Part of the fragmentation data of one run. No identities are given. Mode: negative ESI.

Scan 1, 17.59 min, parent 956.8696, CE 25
**++++, above 70% of base peak** 301.904, 281.249
**+++, 30-70%** 867.522, 861.603, 563.670, 526.686, 122.066

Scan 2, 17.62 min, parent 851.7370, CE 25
**++++, above 70% of base peak** 662.660, 482.594, 320.335, 245.508, 210.411, 105.232, 93.152, 86.535

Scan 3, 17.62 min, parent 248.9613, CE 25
**++++, above 70% of base peak** 112.985
**+, below 10%** 180.973

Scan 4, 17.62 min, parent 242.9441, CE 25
**++++, above 70% of base peak** 174.956
**++, 10-30%** 146.961
**+, below 10%** 189.008

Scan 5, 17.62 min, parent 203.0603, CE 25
**++++, above 70% of base peak** 161.013
**++, 10-30%** 203.061, 118.966, 114.938
**+, below 10%** 160.892, 158.997, 157.087, 156.999, 76.974

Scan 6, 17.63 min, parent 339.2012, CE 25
**++++, above 70% of base peak** 339.201
**+, below 10%** 216.977, 134.976, 92.046

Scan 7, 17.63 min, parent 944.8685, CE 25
**++++, above 70% of base peak** 281.249, 215.171
**+++, 30-70%** 539.225, 403.809, 356.132

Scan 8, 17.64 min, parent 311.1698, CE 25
**++++, above 70% of base peak** 311.169, 174.956
**+, below 10%** 169.878, 146.961

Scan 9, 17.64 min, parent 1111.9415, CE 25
**++++, above 70% of base peak** 1051.924, 283.266
**+++, 30-70%** 767.632, 535.658, 238.256, 234.051, 168.042, 89.909

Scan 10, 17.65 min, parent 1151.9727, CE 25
**++++, above 70% of base peak** 1091.960
**+++, 30-70%** 781.666, 309.282
**++, 10-30%** 999.135, 597.293, 289.358, 223.058, 207.990, 192.769

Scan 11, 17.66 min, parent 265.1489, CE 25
**++++, above 70% of base peak** 265.149
**+++, 30-70%** 112.985
**+, below 10%** 231.203, 191.011, 96.959

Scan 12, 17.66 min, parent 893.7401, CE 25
**++++, above 70% of base peak** 857.040, 125.971
**+++, 30-70%** 530.801, 85.006

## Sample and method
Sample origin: Homo sapiens
Mass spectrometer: ABI Sciex 6600 TripleTOF
Strain: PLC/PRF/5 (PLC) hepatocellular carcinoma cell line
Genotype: circLARP2 knockout
Material: Cultured cells
This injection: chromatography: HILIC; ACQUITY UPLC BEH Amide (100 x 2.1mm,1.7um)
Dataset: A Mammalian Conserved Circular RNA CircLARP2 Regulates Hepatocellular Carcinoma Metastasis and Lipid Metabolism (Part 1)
